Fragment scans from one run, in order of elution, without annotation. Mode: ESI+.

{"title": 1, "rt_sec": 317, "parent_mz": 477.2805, "m_z": [93.0695, 107.0856, 109.0995, 121.1018, 163.1488, 175.1504, 203.1835, 304.2645, 335.2588, 336.2628, 339.2166, 387.1566, 405.1615, 406.1682, 423.1736, 428.1767, 429.1796, 474.3671], "rel": [3, 5, 3, 3, 4, 4, 3, 3, 100, 24, 4, 4, 11, 4, 6, 6, 4, 6]}

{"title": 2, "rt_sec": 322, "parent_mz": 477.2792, "m_z": [261.2196, 277.0051, 304.2656, 308.2935, 335.2577, 336.2602, 351.1306, 387.1478, 405.1639, 406.1616, 423.1696, 424.1772, 428.1789, 429.1838, 446.1933, 458.2707, 459.2719, 477.2816], "rel": [15, 15, 10, 15, 100, 32, 9, 17, 38, 20, 18, 9, 16, 15, 9, 20, 11, 25]}

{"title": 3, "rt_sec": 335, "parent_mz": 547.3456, "m_z": [125.0011, 177.1116, 184.0730, 185.0775, 199.1696, 200.1725, 201.1749, 375.2004, 451.3622, 468.3927, 527.3718, 544.3396, 544.3906, 545.3428, 545.3887, 547.3455], "rel": [1, 1, 17, 1, 6, 4, 2, 1, 1, 1, 2, 6, 2, 2, 1, 100]}

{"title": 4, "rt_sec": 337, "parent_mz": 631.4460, "m_z": [89.0587, 133.0858, 199.1689, 200.1722, 613.4163, 614.4209, 631.4465], "rel": [5, 7, 100, 13, 16, 5, 22]}

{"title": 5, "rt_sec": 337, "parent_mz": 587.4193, "m_z": [89.0587, 133.0846, 199.1691, 200.1730, 569.3900, 570.3943, 587.4211], "rel": [3, 5, 100, 11, 16, 5, 15]}

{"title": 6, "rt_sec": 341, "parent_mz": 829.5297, "m_z": [89.0592, 133.0858, 135.1140, 177.1109, 213.2157, 221.1405, 257.2459, 715.5090, 716.5231, 732.5458, 733.5491, 734.5515, 737.5005, 738.5063, 817.4454, 825.3594, 826.3770, 827.4012], "rel": [18, 15, 4, 22, 4, 7, 8, 7, 5, 86, 41, 5, 100, 13, 5, 7, 4, 8]}

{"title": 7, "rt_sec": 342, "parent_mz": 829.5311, "m_z": [89.0588, 131.0685, 131.0826, 133.0853, 147.1154, 177.1088, 213.2222, 715.5179, 716.5087, 732.5448, 733.5520, 734.5542, 737.5051, 738.5096, 825.3506, 825.5113, 826.3541, 827.4103], "rel": [8, 5, 4, 17, 5, 17, 5, 5, 5, 100, 49, 8, 92, 14, 8, 4, 8, 11]}

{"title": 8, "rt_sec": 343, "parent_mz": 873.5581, "m_z": [89.0584, 133.0858, 169.1945, 171.0802, 177.1118, 213.2188, 257.2478, 301.2721, 337.2216, 759.5496, 760.5560, 776.5734, 777.5760, 778.5765, 781.5308, 782.5325, 815.4134, 856.5279], "rel": [7, 16, 6, 3, 9, 4, 5, 3, 3, 6, 6, 100, 41, 10, 64, 7, 4, 5]}

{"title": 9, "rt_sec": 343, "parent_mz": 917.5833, "m_z": [89.0577, 133.0847, 177.1094, 221.1399, 327.1996, 353.2133, 397.2334, 575.2879, 592.3386, 789.9852, 803.5677, 804.5828, 820.5978, 821.6037, 822.6015, 825.5573, 826.5533, 914.4380], "rel": [5, 33, 13, 5, 4, 4, 4, 4, 4, 4, 8, 6, 100, 52, 11, 77, 27, 4]}

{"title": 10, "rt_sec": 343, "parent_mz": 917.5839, "m_z": [89.0602, 117.0924, 133.0842, 177.1126, 221.1313, 257.2438, 301.2798, 309.1850, 803.5807, 804.5687, 820.6016, 821.6036, 822.5931, 825.4779, 825.5571, 826.5528, 900.5585, 905.5164], "rel": [8, 4, 17, 9, 4, 4, 4, 4, 8, 3, 100, 46, 11, 4, 75, 15, 6, 4]}

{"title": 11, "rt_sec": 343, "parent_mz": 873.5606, "m_z": [85.1008, 89.0596, 117.0886, 133.0854, 146.1030, 177.1115, 178.1193, 301.2758, 759.5276, 760.5612, 761.5731, 776.5764, 777.5775, 778.5798, 779.5833, 781.5291, 782.5342, 870.4584], "rel": [5, 8, 7, 19, 5, 19, 7, 9, 7, 5, 5, 94, 63, 13, 6, 100, 23, 4]}

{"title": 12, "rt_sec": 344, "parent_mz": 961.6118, "m_z": [89.0583, 133.0838, 134.0876, 169.1951, 177.1121, 213.2260, 221.1206, 221.1417, 599.3218, 847.6096, 848.6115, 864.6258, 865.6317, 866.6458, 869.5825, 870.5827, 944.5855, 959.5948], "rel": [11, 18, 4, 5, 11, 4, 4, 4, 4, 11, 5, 100, 35, 17, 66, 22, 6, 3]}

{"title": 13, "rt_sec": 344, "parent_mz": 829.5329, "m_z": [89.0586, 133.0867, 134.0883, 177.1118, 178.1171, 257.2467, 301.2782, 547.3508, 715.5287, 732.5468, 733.5524, 734.5473, 737.4987, 738.4963, 753.4702, 826.3629, 827.4036, 827.5102], "rel": [10, 11, 5, 11, 7, 10, 8, 5, 13, 100, 63, 13, 68, 16, 5, 11, 12, 7]}

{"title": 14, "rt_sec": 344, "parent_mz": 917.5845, "m_z": [89.0548, 133.0848, 177.1127, 195.1156, 257.2473, 301.2738, 397.2360, 803.5788, 804.5690, 820.4722, 820.5999, 821.6030, 822.6009, 825.5564, 826.4999, 826.5563, 900.5444, 913.4106], "rel": [12, 17, 14, 4, 4, 6, 4, 5, 4, 6, 100, 60, 11, 72, 4, 23, 5, 5]}

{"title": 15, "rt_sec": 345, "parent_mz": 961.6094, "m_z": [133.0860, 177.1096, 178.1154, 199.1433, 221.1349, 257.2407, 301.2737, 309.1865, 363.2348, 626.9203, 847.5980, 864.6287, 865.6331, 866.6317, 869.5822, 870.5854, 886.4514, 899.4355], "rel": [8, 21, 5, 5, 6, 5, 8, 4, 4, 3, 6, 100, 47, 13, 70, 24, 3, 4]}

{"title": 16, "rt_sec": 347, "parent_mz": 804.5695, "m_z": [117.0926, 131.0698, 132.0757, 144.0754, 175.1435, 189.1128, 209.1137, 247.1528, 281.2477, 291.2336, 305.1871, 309.2151, 454.1689, 737.4990, 738.5122, 787.5369, 802.5162, 804.5682], "rel": [9, 50, 10, 8, 10, 18, 8, 18, 12, 8, 12, 10, 8, 56, 24, 13, 10, 100]}

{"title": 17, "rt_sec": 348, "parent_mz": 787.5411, "m_z": [89.0590, 117.0895, 131.0698, 133.0853, 177.1120, 189.1105, 221.1391, 247.1545, 291.2207, 301.2777, 305.1967, 401.1702, 419.1770, 688.5197, 689.5248, 693.4768, 694.4784, 785.5256], "rel": [11, 8, 35, 15, 13, 13, 3, 5, 4, 3, 4, 4, 3, 55, 14, 100, 27, 4]}

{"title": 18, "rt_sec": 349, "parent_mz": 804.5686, "m_z": [103.0713, 117.0892, 131.0703, 133.0831, 189.1147, 291.2158, 305.1996, 534.9526, 549.3239, 709.4584, 737.5025, 738.5051, 755.4149, 787.5530, 801.4142, 801.5259, 802.5447, 804.5693], "rel": [15, 14, 98, 15, 28, 10, 9, 11, 10, 13, 55, 10, 9, 16, 13, 10, 13, 100]}

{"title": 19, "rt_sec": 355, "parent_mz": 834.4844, "m_z": [89.0582, 133.0859, 732.5428, 733.5522, 734.5556, 737.5027, 738.5078, 739.5079, 759.5494], "rel": [2, 2, 4, 10, 6, 100, 40, 12, 3]}

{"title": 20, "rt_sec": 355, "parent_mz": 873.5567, "m_z": [89.0581, 133.0855, 177.1143, 213.2214, 221.1348, 257.2487, 265.1654, 301.2727, 759.5482, 760.5524, 776.5746, 777.5733, 778.5823, 781.5296, 782.5285, 856.5321, 869.5538, 870.5545], "rel": [7, 17, 8, 4, 3, 3, 3, 3, 4, 3, 91, 40, 13, 100, 17, 4, 2, 3]}

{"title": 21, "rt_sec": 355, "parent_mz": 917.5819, "m_z": [89.0583, 133.0845, 177.1117, 213.2205, 221.1401, 257.2494, 301.2725, 309.1874, 327.2018, 803.5754, 804.5793, 820.5992, 821.6011, 822.6091, 823.5972, 825.5548, 826.5579, 900.5508], "rel": [9, 22, 8, 4, 3, 4, 3, 2, 2, 10, 4, 100, 44, 15, 3, 99, 21, 4]}

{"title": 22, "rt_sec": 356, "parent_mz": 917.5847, "m_z": [85.0999, 89.0581, 117.0904, 131.0685, 133.0852, 161.1175, 177.1120, 257.2481, 803.5775, 804.5760, 820.6015, 821.6057, 822.6011, 823.6161, 825.4523, 825.5558, 826.5629, 900.5584], "rel": [2, 8, 4, 2, 11, 3, 8, 5, 8, 4, 100, 38, 9, 3, 4, 94, 23, 4]}

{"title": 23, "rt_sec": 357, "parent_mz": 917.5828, "m_z": [87.0434, 89.0594, 133.0849, 134.0907, 177.1103, 221.1378, 257.2487, 301.2752, 803.5721, 820.6021, 821.6039, 822.6087, 823.6177, 825.5558, 826.5566, 827.5532, 901.5652, 905.5029], "rel": [2, 11, 14, 2, 8, 5, 3, 3, 8, 100, 44, 11, 2, 91, 24, 3, 2, 3]}

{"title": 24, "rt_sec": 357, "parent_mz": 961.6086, "m_z": [89.0594, 117.0906, 133.0856, 177.1125, 213.2239, 257.2419, 265.1608, 301.2730, 847.5950, 848.6063, 864.6279, 865.6295, 866.6320, 869.4604, 869.5817, 870.5897, 944.5748, 949.5304], "rel": [4, 4, 17, 8, 4, 5, 3, 4, 8, 2, 100, 40, 11, 3, 71, 20, 4, 2]}

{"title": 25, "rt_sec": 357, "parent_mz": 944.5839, "m_z": [89.0606, 111.1160, 117.0891, 131.0681, 133.0865, 177.1123, 257.2507, 864.6248, 865.5299, 865.6323, 866.6356, 869.5851, 870.5877, 940.4265, 941.4631, 941.5790, 942.4781, 944.5767], "rel": [10, 3, 4, 3, 11, 16, 4, 100, 3, 43, 13, 28, 9, 8, 8, 3, 3, 3]}

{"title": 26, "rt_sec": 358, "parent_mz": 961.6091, "m_z": [87.0435, 89.0581, 117.0919, 133.0861, 177.1090, 213.2215, 221.1357, 257.2461, 265.1596, 847.5977, 848.6006, 864.6275, 865.6311, 866.6194, 869.5797, 870.5820, 944.5793], "rel": [3, 8, 2, 11, 6, 2, 3, 3, 3, 5, 4, 100, 39, 7, 65, 19, 2]}

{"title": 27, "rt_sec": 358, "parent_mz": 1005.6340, "m_z": [89.0594, 90.0608, 133.0842, 169.1959, 175.0956, 177.1114, 213.2195, 257.2440, 258.2507, 891.6165, 908.6529, 909.6556, 910.6599, 913.6100, 914.6113, 988.6140, 989.6224, 993.5650], "rel": [6, 3, 16, 3, 4, 11, 3, 3, 3, 7, 100, 48, 13, 93, 23, 9, 3, 5]}

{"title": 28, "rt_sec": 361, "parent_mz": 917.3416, "m_z": [87.0442, 89.0577, 93.0708, 133.0839, 149.0235, 193.0483, 245.1567, 385.0901, 386.0902, 557.3123, 577.1336, 578.1384, 579.1362, 820.5980, 821.6043, 822.6107, 825.5551, 913.4363], "rel": [2, 3, 2, 5, 11, 10, 2, 4, 2, 2, 100, 30, 4, 14, 8, 2, 15, 3]}

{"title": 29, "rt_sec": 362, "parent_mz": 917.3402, "m_z": [149.0235, 177.1109, 193.0470, 363.2653, 377.2604, 385.0900, 577.1345, 578.1402, 579.1483, 677.9733, 820.6082, 821.6133, 825.5634, 857.4069, 901.5494, 913.4735, 914.5686, 915.5652], "rel": [17, 11, 5, 6, 5, 5, 100, 28, 6, 6, 21, 7, 14, 7, 4, 5, 4, 4]}

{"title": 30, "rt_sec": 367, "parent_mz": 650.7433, "m_z": [85.1000, 87.0426, 89.0584, 121.0631, 124.0798, 127.1465, 133.0846, 155.0979, 177.1106, 221.1373, 243.1504, 247.2041, 291.2296, 643.4192, 645.0683, 645.4075, 649.0922, 650.7423], "rel": [22, 25, 81, 31, 19, 16, 100, 18, 75, 35, 19, 27, 30, 20, 17, 19, 27, 48]}

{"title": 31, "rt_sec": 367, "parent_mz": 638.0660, "m_z": [85.0993, 87.0425, 89.0586, 121.0634, 133.0850, 144.0753, 165.0884, 177.1103, 188.1035, 221.1358, 247.2039, 291.2298, 630.3945, 630.7320, 635.0898, 636.0714, 636.4016, 638.0586], "rel": [20, 18, 76, 18, 100, 18, 16, 54, 16, 19, 24, 24, 18, 17, 14, 42, 45, 32]}

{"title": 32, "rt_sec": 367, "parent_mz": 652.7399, "m_z": [85.0997, 87.0428, 89.0583, 121.0636, 133.0847, 177.1108, 221.1388, 247.2036, 291.2301, 451.2273, 645.0681, 645.4029, 645.7443, 649.4328, 649.7591, 650.7458, 651.0797, 652.7311], "rel": [31, 23, 85, 29, 100, 63, 23, 27, 39, 17, 24, 26, 21, 19, 17, 57, 58, 55]}

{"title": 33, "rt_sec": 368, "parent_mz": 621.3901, "m_z": [85.0993, 87.0421, 89.0581, 121.0630, 133.0843, 146.0920, 177.1106, 199.1229, 221.1358, 243.1484, 247.2031, 291.2292, 614.0643, 614.3997, 615.7169, 616.0507, 619.7408, 621.3932], "rel": [21, 18, 85, 23, 100, 17, 77, 17, 36, 18, 26, 38, 18, 17, 25, 22, 19, 55]}

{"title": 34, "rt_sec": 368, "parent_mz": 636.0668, "m_z": [85.0990, 87.0428, 89.0580, 102.0669, 121.0623, 127.1459, 133.0843, 165.0901, 177.1103, 199.1218, 221.1365, 243.1486, 247.2038, 291.2284, 630.3922, 630.7285, 634.4164, 636.0672], "rel": [20, 19, 86, 13, 25, 17, 100, 14, 68, 15, 29, 15, 22, 30, 15, 20, 27, 52]}

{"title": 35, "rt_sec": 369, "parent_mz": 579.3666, "m_z": [85.0996, 87.0429, 89.0581, 121.0639, 127.1460, 133.0841, 146.0929, 165.0899, 166.0899, 177.1111, 188.1023, 199.1246, 210.1142, 221.1373, 247.2037, 265.1635, 291.2288, 577.3642], "rel": [34, 20, 90, 26, 21, 100, 16, 19, 18, 71, 20, 16, 17, 34, 22, 16, 27, 19]}

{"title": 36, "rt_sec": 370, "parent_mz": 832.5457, "m_z": [85.0993, 87.0436, 89.0584, 121.0643, 131.0694, 133.0852, 144.0773, 166.0902, 177.1104, 221.1373, 227.1997, 247.2049, 291.2305, 824.0265, 824.5263, 825.0300, 827.0135, 832.5460], "rel": [5, 6, 33, 6, 5, 28, 6, 5, 17, 5, 20, 24, 14, 7, 9, 6, 5, 100]}

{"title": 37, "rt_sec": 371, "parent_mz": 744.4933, "m_z": [87.0433, 89.0594, 121.0642, 133.0850, 177.1115, 221.1376, 227.2006, 228.2043, 247.2052, 291.2317, 729.5020, 730.5051, 735.9785, 736.4867, 736.9866, 738.4557, 744.4944], "rel": [3, 16, 3, 17, 9, 3, 100, 12, 7, 6, 7, 2, 6, 5, 2, 3, 37]}

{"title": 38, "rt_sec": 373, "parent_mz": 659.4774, "m_z": [89.0589, 133.0852, 177.1114, 227.2004, 228.2035, 641.4473, 642.4524, 656.4412, 659.4774], "rel": [7, 8, 4, 100, 14, 12, 5, 2, 19]}

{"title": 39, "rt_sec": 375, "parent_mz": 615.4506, "m_z": [89.0589, 133.0853, 177.1115, 221.1381, 227.2003, 228.2037, 597.4210, 598.4240, 615.4501], "rel": [5, 7, 4, 2, 100, 15, 21, 7, 22]}

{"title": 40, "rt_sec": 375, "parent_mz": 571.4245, "m_z": [89.0589, 133.0851, 177.1111, 227.2002, 228.2034, 553.3941, 554.3970, 571.4242], "rel": [4, 5, 3, 100, 15, 17, 5, 10]}

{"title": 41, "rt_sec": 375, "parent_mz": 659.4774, "m_z": [89.0588, 133.0852, 177.1114, 227.2001, 228.2036, 641.4475, 642.4498, 659.4779], "rel": [5, 7, 3, 100, 14, 9, 3, 16]}

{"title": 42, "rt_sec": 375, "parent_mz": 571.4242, "m_z": [89.0590, 133.0849, 177.1120, 227.2003, 228.2037, 553.3952, 554.3992, 571.4249], "rel": [4, 6, 3, 100, 15, 21, 7, 14]}

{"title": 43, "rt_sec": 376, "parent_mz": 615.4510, "m_z": [89.0590, 133.0853, 177.1118, 227.2004, 228.2038, 597.4208, 598.4225, 615.4504], "rel": [5, 6, 3, 100, 16, 14, 5, 15]}

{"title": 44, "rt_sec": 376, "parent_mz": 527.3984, "m_z": [89.0588, 133.0854, 177.1122, 227.2003, 228.2035, 509.3678, 510.3729, 527.3983], "rel": [3, 4, 3, 100, 15, 19, 5, 6]}

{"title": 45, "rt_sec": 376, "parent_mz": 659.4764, "m_z": [89.0587, 133.0852, 177.1116, 221.1372, 227.2004, 228.2038, 641.4468, 642.4498, 656.4421, 659.4774], "rel": [7, 8, 3, 2, 100, 15, 14, 5, 2, 21]}

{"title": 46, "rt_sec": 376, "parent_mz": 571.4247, "m_z": [89.0589, 133.0848, 177.1121, 227.2006, 228.2037, 553.3955, 554.3977, 571.4244], "rel": [4, 5, 3, 100, 14, 17, 6, 11]}

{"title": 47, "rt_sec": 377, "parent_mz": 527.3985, "m_z": [89.0592, 133.0851, 177.1119, 227.2005, 228.2036, 509.3689, 510.3726, 527.3987], "rel": [3, 4, 2, 100, 14, 17, 5, 6]}

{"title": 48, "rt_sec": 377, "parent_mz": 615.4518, "m_z": [89.0591, 133.0855, 177.1116, 227.2004, 228.2039, 597.4198, 598.4257, 615.4520], "rel": [6, 8, 3, 100, 14, 16, 5, 17]}

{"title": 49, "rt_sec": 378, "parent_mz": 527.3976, "m_z": [89.0590, 133.0851, 177.1114, 227.1999, 228.2036, 509.3681, 510.3725, 527.3978], "rel": [3, 4, 2, 100, 16, 18, 6, 6]}

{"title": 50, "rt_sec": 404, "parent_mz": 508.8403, "m_z": [87.0434, 89.0587, 117.0919, 131.0689, 133.0870, 177.1105, 188.1043, 211.2029, 227.2002, 228.2032, 255.2313, 256.2349, 447.2729, 500.3200, 500.8287, 506.3167, 507.2910, 508.8435], "rel": [5, 13, 6, 18, 11, 7, 4, 4, 33, 7, 100, 19, 6, 4, 6, 4, 24, 8]}

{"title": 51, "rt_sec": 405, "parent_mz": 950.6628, "m_z": [87.0424, 89.0587, 131.0625, 133.0846, 141.0686, 145.1021, 177.1077, 185.1290, 221.1315, 255.2316, 256.2351, 337.2528, 893.4650, 895.4644, 947.6136, 948.5550, 948.6150, 950.6617], "rel": [3, 6, 4, 12, 2, 3, 5, 3, 3, 100, 14, 3, 3, 3, 4, 4, 4, 49]}

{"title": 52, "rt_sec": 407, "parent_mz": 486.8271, "m_z": [95.0849, 109.0989, 121.0983, 133.0842, 177.1099, 177.1626, 188.1018, 211.2050, 233.2269, 255.2312, 256.2346, 293.2484, 351.2864, 353.2719, 366.2725, 413.2564, 413.2896, 485.2759], "rel": [7, 5, 5, 9, 7, 6, 5, 11, 8, 100, 20, 6, 4, 7, 4, 4, 14, 16]}

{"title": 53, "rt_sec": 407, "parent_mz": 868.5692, "m_z": [89.0572, 133.0845, 255.2315, 256.2352, 257.2384, 639.3527, 640.3632, 864.5455, 864.6171, 865.5477, 865.6172, 866.5801, 866.6186, 868.5703], "rel": [2, 2, 8, 9, 3, 2, 2, 1, 10, 2, 3, 2, 1, 100]}

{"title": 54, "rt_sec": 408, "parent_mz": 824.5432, "m_z": [89.0578, 133.0880, 255.2317, 256.2341, 257.2390, 595.3320, 820.5917, 821.5277, 821.5929, 822.5408, 824.5442], "rel": [1, 3, 9, 9, 4, 2, 6, 1, 3, 1, 100]}

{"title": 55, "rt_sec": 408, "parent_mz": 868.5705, "m_z": [89.0592, 133.0850, 255.2324, 256.2353, 257.2364, 639.3618, 847.5942, 864.5447, 864.6113, 865.6208, 866.5070, 868.5696], "rel": [2, 3, 12, 11, 3, 1, 1, 1, 11, 5, 2, 100]}

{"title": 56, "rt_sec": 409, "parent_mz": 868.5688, "m_z": [89.0577, 133.0858, 177.1094, 255.2327, 256.2366, 257.2364, 639.3565, 864.6191, 865.5264, 865.6283, 866.0558, 866.5374, 866.5965, 867.0654, 868.5714], "rel": [3, 4, 2, 9, 10, 2, 2, 10, 3, 5, 1, 1, 3, 2, 100]}

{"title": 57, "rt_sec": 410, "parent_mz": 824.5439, "m_z": [133.0848, 255.2311, 256.2332, 257.2394, 595.3325, 820.5936, 821.5917, 822.5521, 823.0381, 824.5444], "rel": [2, 9, 7, 3, 2, 8, 4, 1, 2, 100]}

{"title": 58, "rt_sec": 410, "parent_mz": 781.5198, "m_z": [779.5141, 781.5200], "rel": [100, 11]}

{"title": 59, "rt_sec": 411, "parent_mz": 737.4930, "m_z": [735.4877, 737.4937], "rel": [100, 10]}

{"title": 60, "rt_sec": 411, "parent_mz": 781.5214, "m_z": [779.5142, 781.5200], "rel": [100, 12]}

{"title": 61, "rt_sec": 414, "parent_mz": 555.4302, "m_z": [89.0589, 133.0853, 255.2316, 256.2353, 257.2373, 537.4005, 538.4035, 555.4295], "rel": [3, 3, 100, 18, 2, 16, 5, 6]}

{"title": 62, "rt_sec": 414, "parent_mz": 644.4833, "m_z": [89.0588, 133.0854, 255.2317, 256.2351, 625.4527, 626.4566, 642.4786, 644.4846], "rel": [5, 6, 100, 18, 13, 4, 50, 4]}

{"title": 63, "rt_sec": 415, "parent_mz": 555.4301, "m_z": [89.0586, 133.0853, 255.2318, 256.2353, 537.4001, 538.4039, 555.4294], "rel": [2, 3, 100, 17, 18, 5, 7]}

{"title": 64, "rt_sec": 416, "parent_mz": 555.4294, "m_z": [89.0587, 133.0858, 255.2318, 256.2352, 537.3996, 538.4031, 555.4299], "rel": [3, 3, 100, 18, 18, 5, 7]}

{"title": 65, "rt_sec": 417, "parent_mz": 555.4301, "m_z": [89.0590, 133.0856, 255.2316, 256.2346, 537.3986, 538.4041, 555.4294], "rel": [2, 3, 100, 17, 17, 6, 8]}

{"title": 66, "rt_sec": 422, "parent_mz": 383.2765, "m_z": [93.0730, 100.0751, 128.1522, 154.0660, 159.1196, 165.0784, 183.0656, 243.2099, 246.1842, 252.1326, 255.1534, 273.1396, 317.2969, 338.3404, 380.8835, 381.2563, 381.3516, 383.2748], "rel": [8, 13, 7, 6, 7, 5, 7, 5, 5, 6, 15, 6, 6, 5, 6, 32, 16, 100]}

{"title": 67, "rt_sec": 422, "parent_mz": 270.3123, "m_z": [83.0882, 85.1005, 151.1463, 165.0881, 229.2238, 238.1367, 252.9362, 253.1559, 256.2064, 258.9706, 270.3145], "rel": [3, 8, 2, 3, 2, 4, 2, 2, 4, 3, 100]}

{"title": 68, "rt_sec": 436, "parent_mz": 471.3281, "m_z": [109.0741, 110.0698, 124.0689, 146.0927, 161.1163, 184.0705, 205.0661, 211.1342, 232.9648, 233.2219, 294.7286, 345.3263, 378.2581, 455.3497, 468.3747, 469.3141, 469.8091, 471.3313], "rel": [6, 5, 9, 7, 5, 7, 5, 6, 5, 7, 5, 5, 5, 5, 10, 9, 6, 100]}

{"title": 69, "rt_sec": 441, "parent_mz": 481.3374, "m_z": [87.0427, 89.0586, 95.0826, 107.0706, 117.0925, 133.0855, 146.0978, 155.1020, 177.1128, 194.1214, 221.1411, 239.2359, 256.2597, 283.2618, 284.2669, 285.2611, 311.2039, 479.3303], "rel": [4, 21, 5, 4, 2, 31, 3, 4, 8, 3, 3, 6, 3, 100, 20, 5, 3, 16]}

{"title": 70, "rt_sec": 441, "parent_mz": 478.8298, "m_z": [89.0586, 95.0845, 109.0979, 124.0782, 133.0851, 142.0679, 166.0859, 177.1137, 221.1343, 232.1323, 239.2376, 283.2629, 284.2655, 285.2705, 300.7178, 353.2082, 470.3225, 477.3056], "rel": [13, 5, 3, 3, 10, 2, 2, 5, 4, 3, 6, 100, 16, 3, 2, 3, 4, 2]}

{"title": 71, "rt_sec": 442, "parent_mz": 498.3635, "m_z": [89.0605, 95.0866, 133.0838, 135.1166, 177.1126, 188.1010, 239.2375, 283.2633, 284.2660, 373.2163, 421.2397, 441.3181, 479.3853, 480.3965, 492.3308, 495.2988, 495.3301, 496.3347], "rel": [9, 4, 7, 3, 5, 4, 4, 100, 15, 4, 3, 6, 4, 4, 10, 4, 4, 7]}

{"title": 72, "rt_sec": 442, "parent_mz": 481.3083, "m_z": [80.0508, 83.0844, 87.0431, 89.0578, 133.0852, 134.0902, 155.0989, 177.1140, 210.1178, 221.1339, 239.2363, 283.2617, 284.2672, 285.2665, 298.1652, 373.2600, 479.3405, 481.3063], "rel": [2, 3, 3, 19, 23, 3, 3, 6, 2, 4, 6, 95, 21, 2, 3, 2, 5, 100]}

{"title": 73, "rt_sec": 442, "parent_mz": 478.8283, "m_z": [83.0824, 88.9698, 89.0587, 124.0771, 131.0736, 133.0853, 166.0860, 177.1105, 178.1095, 188.0990, 239.2362, 257.2437, 283.2224, 283.2623, 284.2664, 461.3203, 470.3109, 476.3449], "rel": [3, 2, 14, 2, 4, 22, 7, 4, 3, 2, 5, 3, 4, 100, 20, 2, 8, 3]}

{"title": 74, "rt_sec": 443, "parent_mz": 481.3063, "m_z": [85.0984, 89.0592, 95.0840, 102.0675, 133.0855, 177.1138, 228.2066, 239.2391, 240.2355, 283.1375, 283.2628, 284.2642, 351.1600, 470.3224, 470.8235, 478.2946, 479.3316, 481.3076], "rel": [2, 7, 2, 2, 11, 9, 2, 5, 4, 2, 62, 9, 2, 2, 3, 2, 6, 100]}

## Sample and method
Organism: Homo sapiens
MS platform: maXis
Study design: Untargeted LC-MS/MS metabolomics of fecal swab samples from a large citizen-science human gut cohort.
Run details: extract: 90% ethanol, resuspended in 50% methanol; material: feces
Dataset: AmericanGut3K dataset
